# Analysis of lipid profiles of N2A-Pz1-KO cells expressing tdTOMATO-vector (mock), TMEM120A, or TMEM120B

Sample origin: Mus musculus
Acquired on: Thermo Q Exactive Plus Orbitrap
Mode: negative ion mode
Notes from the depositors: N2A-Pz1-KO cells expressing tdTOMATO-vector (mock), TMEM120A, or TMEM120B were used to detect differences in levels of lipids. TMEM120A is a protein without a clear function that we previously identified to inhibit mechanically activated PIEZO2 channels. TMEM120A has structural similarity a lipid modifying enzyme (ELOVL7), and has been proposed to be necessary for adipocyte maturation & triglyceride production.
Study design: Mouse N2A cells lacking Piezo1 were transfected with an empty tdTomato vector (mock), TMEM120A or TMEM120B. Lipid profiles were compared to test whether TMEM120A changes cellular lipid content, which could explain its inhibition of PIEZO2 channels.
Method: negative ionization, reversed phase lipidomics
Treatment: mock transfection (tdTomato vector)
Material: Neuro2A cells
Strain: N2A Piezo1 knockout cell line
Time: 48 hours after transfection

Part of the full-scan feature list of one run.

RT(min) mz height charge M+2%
15.65 791.6794 2.3e5 - -
15.65 507.5144 1.1e5 1 -
15.65 257.2398 1.0e5 - -
15.67 559.5461 5.2e4 1 -
15.68 793.6165 7.3e4 - -
15.70 535.5365 7.0e4 - -
15.70 623.9538 5.7e4 - -
15.71 753.6645 8.3e4 - -
15.71 263.9498 5.8e4 - -
15.72 817.6159 7.6e4 1 -
15.72 792.7474 4.8e4 - -
15.72 286.0391 4.7e4 - -
15.73 661.6869 3.2e5 1 13
15.73 647.6714 1.9e5 - -
15.73 844.7804 1.9e5 1 21
15.73 659.6710 1.8e5 1 -
15.74 775.6154 1.1e5 - -
15.75 645.6555 8.5e4 1 -
15.76 927.9502 5.8e4 1 -
15.76 729.6775 5.3e4 - -
15.77 1014.8143 3.9e5 1 26
15.77 298.1563 7.9e4 - -
15.77 776.6182 6.7e4 1 -
15.77 257.2399 1.1e5 - -
15.77 794.7632 6.4e4 - -
15.77 779.6797 4.8e4 - -
15.78 1041.8326 2.4e5 - -
15.78 648.6747 8.7e4 - -
15.78 989.8027 4.9e4 - -
15.80 744.6368 5.1e4 - -
15.81 1017.7887 1.0e5 - -
15.81 468.2473 6.5e4 - -
15.82 1040.8293 3.5e5 - -
15.82 257.0147 5.3e4 - -
15.82 621.9225 4.8e4 - -
15.83 829.6945 7.3e4 1 -
15.83 239.0957 7.0e4 - -
15.84 743.6337 1.1e5 - -
15.84 770.6544 1.0e5 1 -
15.84 1043.8039 6.4e4 - -
15.84 769.6512 6.9e4 - -
15.84 1018.7920 4.7e4 - -
15.85 675.7042 9.7e4 1 -
15.85 796.6698 6.5e4 1 -
15.87 1066.8471 6.5e4 1 -
15.88 725.6679 5.8e4 1 -
15.91 819.7104 9.0e4 1 21
15.92 561.5618 1.4e5 1 -
15.94 846.7959 3.6e5 1 20
15.96 872.8111 6.7e4 - -
15.98 897.7796 5.9e4 1 27
15.99 937.7736 1.7e5 1 -
16.00 873.8145 4.7e4 - -
16.01 687.7039 5.4e4 - -
16.02 701.7194 7.8e4 1 -
16.04 1043.8481 1.8e5 1 -
16.05 923.7947 5.9e4 - -
16.06 703.7352 1.8e5 1 17
16.06 689.7198 1.2e5 1 -
16.06 1045.8191 6.2e4 1 -
16.07 286.0392 6.5e4 - -
16.09 1071.8371 5.4e4 - -
16.10 1068.8625 2.9e5 1 -
16.10 1042.8447 2.6e5 - -
16.10 795.7108 1.6e5 - -
16.10 1094.8774 5.3e4 - -
16.11 821.7259 3.1e5 1 22
16.12 286.0391 5.6e4 - -
16.14 796.7141 9.2e4 1 -
16.15 1053.8880 9.0e4 1 36
16.18 847.7434 1.1e5 - -
16.18 717.7506 6.8e4 - -
16.21 848.7469 7.2e4 - -
16.22 874.8268 1.2e5 1 21
16.22 277.1809 2.2e5 - -
16.23 286.0391 6.9e4 - -
16.24 900.8419 9.6e4 1 -
16.25 926.8569 7.4e4 - -
16.27 925.8102 9.5e4 1 31
16.27 941.7630 6.6e4 1 -
16.27 968.7813 6.3e4 - -
16.28 951.8279 9.0e4 1 -
16.30 1027.8213 4.7e4 - -
16.32 743.7657 5.7e4 1 -
16.33 745.7816 1.3e5 - -
16.35 927.8603 5.6e4 - -
16.37 731.7662 8.5e4 1 -
16.38 746.7849 6.7e4 1 -
16.39 823.7417 4.8e4 - -
16.41 1096.8930 6.7e4 1 34
16.41 343.2853 6.6e4 - -
16.41 417.3221 1.0e5 - -
16.42 286.0391 6.6e4 - -
16.43 488.8948 1.7e5 - -
16.45 851.7656 9.3e4 - -
16.46 852.7337 5.5e4 1 -
16.47 825.7128 5.5e4 - -
16.47 875.7743 2.0e5 1 -
16.47 285.2711 1.4e5 - -
16.47 759.7992 4.8e4 - -
